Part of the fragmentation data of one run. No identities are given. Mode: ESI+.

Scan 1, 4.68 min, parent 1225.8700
Strong, 33-100%: [373.276 355.266 817.585 818.588 356.267 374.278 391.284]
Medium, 8-33%: [819.589 392.287 337.253]
Weak, 0-8%: [799.572 375.280 800.574 357.270]

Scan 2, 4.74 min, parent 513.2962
Strong, 33-100%: [177.110 133.085 146.093 124.080 221.136 155.098]
Medium, 8-33%: [102.066 513.296 199.123 168.106 131.068 265.166 144.075 243.149]

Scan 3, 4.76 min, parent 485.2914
Strong, 33-100%: [133.085 177.110 146.093 221.137]
Medium, 8-33%: [155.098 102.066 124.080 199.123 168.106 243.149 166.093 175.094 190.120 459.279]

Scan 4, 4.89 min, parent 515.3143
Strong, 33-100%: [515.316]
Medium, 8-33%: [177.111 146.093 102.068 124.081 93.071 155.098 130.086 223.124 133.086]
Weak, 0-8%: [144.102 168.106 188.101 135.117]

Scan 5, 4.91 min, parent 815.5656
Strong, 33-100%: [353.248 389.270 371.258 355.263 335.237]
Medium, 8-33%: [813.550 390.273 373.273 354.251 271.170 245.154 372.262 317.226 356.267]

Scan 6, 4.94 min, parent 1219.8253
Strong, 33-100%: [389.270 353.249 813.554 814.556 371.259 407.280]
Medium, 8-33%: [390.272 354.251 335.237 815.557 372.262 408.283]
Weak, 0-8%: [271.169 336.240]

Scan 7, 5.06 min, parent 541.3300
Strong, 33-100%: [162.112 541.329]
Medium, 8-33%: [133.083 163.116 188.099 199.125 386.307 212.131 374.272 168.106 385.303 426.292 177.111 187.147]

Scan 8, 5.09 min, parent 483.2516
Strong, 33-100%: [162.112]
Medium, 8-33%: [483.247 431.309]
Weak, 0-8%: [481.296 168.105 160.117 429.304 432.307 413.306 384.336 424.182 437.308 163.114 411.283]

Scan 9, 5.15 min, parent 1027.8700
Strong, 33-100%: [240.233 685.585 343.296]
Medium, 8-33%: [686.587 241.236]
Weak, 0-8%: [344.299 687.592 242.239 688.595]

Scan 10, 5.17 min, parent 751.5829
Strong, 33-100%: [240.235 343.299 241.237 344.300]
Weak, 0-8%: [240.741 242.240 345.302 343.903]

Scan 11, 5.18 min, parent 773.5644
Strong, 33-100%: [365.278]
Medium, 8-33%: [366.280 307.271 262.215]
Weak, 0-8%: [263.218 367.283 308.276 321.287 177.113 240.233 364.254 212.138 370.207 773.557]

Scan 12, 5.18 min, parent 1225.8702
Strong, 33-100%: [817.586 373.278 355.268 818.589 374.280 356.269 819.591]
Medium, 8-33%: [391.285 375.281 337.253 820.592 799.572]
Weak, 0-8%: [357.270 373.911]

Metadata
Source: Homo sapiens
Mass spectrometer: maXis
Study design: Fecal samples from people with cystic fibrosis were profiled by LC-MS for GNPS analysis.
Sample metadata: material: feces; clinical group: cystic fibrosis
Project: CF Fecal study
MassIVE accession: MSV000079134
